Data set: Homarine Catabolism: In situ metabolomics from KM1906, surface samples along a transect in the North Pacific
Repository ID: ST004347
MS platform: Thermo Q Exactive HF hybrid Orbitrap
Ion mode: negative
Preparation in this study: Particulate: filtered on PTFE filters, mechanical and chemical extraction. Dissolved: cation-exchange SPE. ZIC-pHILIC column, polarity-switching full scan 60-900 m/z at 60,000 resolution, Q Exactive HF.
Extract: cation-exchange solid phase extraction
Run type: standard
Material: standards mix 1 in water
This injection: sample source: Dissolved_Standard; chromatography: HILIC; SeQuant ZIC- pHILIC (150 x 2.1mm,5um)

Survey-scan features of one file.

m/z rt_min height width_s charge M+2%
87.044 0.20 8.8e5 21 - -
106.040 0.25 2.1e6 4 - -
76.969 0.26 1.1e6 12 - -
101.060 0.26 8.2e5 31 - -
76.969 0.42 1.2e6 15 - -
87.044 0.42 8.9e5 8 - -
73.028 0.53 7.9e5 27 - -
106.040 0.56 2.0e6 4 - -
83.024 0.56 6.0e5 7 - -
61.987 0.59 2.7e6 5 - -
61.987 0.67 2.8e6 5 - -
87.044 0.67 8.2e5 25 - -
76.969 0.69 1.2e6 8 - -
76.969 0.80 1.2e6 7 - -
75.008 0.81 1.0e6 15 - -
61.987 0.83 2.8e6 17 1 -
106.040 0.89 1.7e6 10 - -
76.969 1.00 1.2e6 20 - -
73.028 1.03 7.1e5 11 - -
101.060 1.03 7.0e5 8 - -
75.008 1.04 9.6e5 16 - -
61.987 1.11 2.8e6 7 - -
106.040 1.17 2.1e6 3 - -
87.044 1.17 7.5e5 14 - -
83.024 1.19 7.1e5 4 - -
76.969 1.22 1.2e6 7 - -
101.060 1.22 7.7e5 48 - -
106.040 1.28 1.2e6 4 - -
76.969 1.29 1.1e6 9 - -
75.008 1.29 9.6e5 15 - -
298.943 1.41 2.4e6 8 1 4
545.102 1.42 7.0e5 10 1 15
80.964 1.48 7.4e5 106 - -
149.027 1.50 7.2e6 9 1 4
413.077 1.50 1.1e6 9 1 11
106.040 1.50 7.5e5 8 - -
61.987 1.51 2.8e6 18 - -
73.028 1.51 8.0e5 32 - -
75.008 1.53 1.0e6 13 - -
214.080 1.56 4.9e5 65 - -
87.044 1.62 8.4e5 50 - -
214.080 1.70 5.0e5 47 - -
563.112 1.73 1.0e6 6 1 17
143.107 1.73 9.9e5 17 1 -
455.018 1.73 5.7e5 8 1 -
281.052 1.75 3.4e7 8 1 9
149.027 1.75 7.0e6 8 1 5
135.944 1.76 2.7e6 427 - -
116.927 1.76 1.9e6 21 - -
137.940 1.76 1.0e6 150 - -
75.008 1.76 1.0e6 24 - -
380.978 1.76 7.6e5 8 1 7
129.091 1.82 7.5e5 19 1 -
83.024 1.89 5.7e5 14 - -
112.984 1.90 2.0e7 6 1 -
68.995 1.90 4.4e6 6 - -
61.987 1.90 2.8e6 15 - -
205.036 1.95 2.3e6 7 1 9
127.058 1.95 6.8e5 7 1 -
171.048 1.96 4.1e6 7 1 4
106.040 1.98 2.1e6 4 - -
93.033 2.01 2.4e7 6 1 -
137.023 2.02 6.7e7 6 1 1
76.969 2.02 1.2e6 49 - -
115.075 2.04 1.8e6 7 1 -
116.927 2.10 1.6e6 11 - -
101.060 2.12 7.1e5 9 - -
147.011 2.18 1.1e7 6 1 4
99.008 2.18 9.7e6 6 1 -
135.044 2.18 1.0e6 6 1 -
83.024 2.21 5.8e5 5 - -
106.040 2.22 1.4e6 4 - -
91.021 2.24 1.8e6 6 - -
101.060 2.25 4.4e6 4 1 -
237.124 2.25 1.0e6 6 1 -
149.027 2.27 5.6e7 4 1 4
121.028 2.27 1.0e6 6 - -
202.072 2.27 7.0e5 4 - -
150.026 2.27 5.2e5 4 - -
75.008 2.30 9.4e5 21 - -
87.044 2.33 1.1e6 31 - -
134.046 2.35 1.2e6 5 - -
144.066 2.47 6.6e6 44 1 1
80.964 2.47 1.2e6 14 - -
75.008 2.47 1.1e6 11 - -
210.059 2.47 5.2e5 23 - -
134.046 2.48 1.0e6 22 - -
116.933 2.50 8.0e5 16 - -
106.040 2.51 2.6e6 4 - -
107.035 2.51 5.9e5 4 - -
214.080 2.51 5.1e5 121 - -
337.906 2.53 4.9e5 87 - -
114.935 2.56 1.9e6 66 1 -
119.016 2.58 3.0e6 43 - -
116.927 2.59 1.8e6 50 - -
61.987 2.61 3.0e6 16 - -
106.040 2.70 2.4e6 6 - -
61.987 2.71 2.8e6 5 - -
76.969 2.71 1.0e6 16 - -
304.079 2.71 1.0e6 38 - -
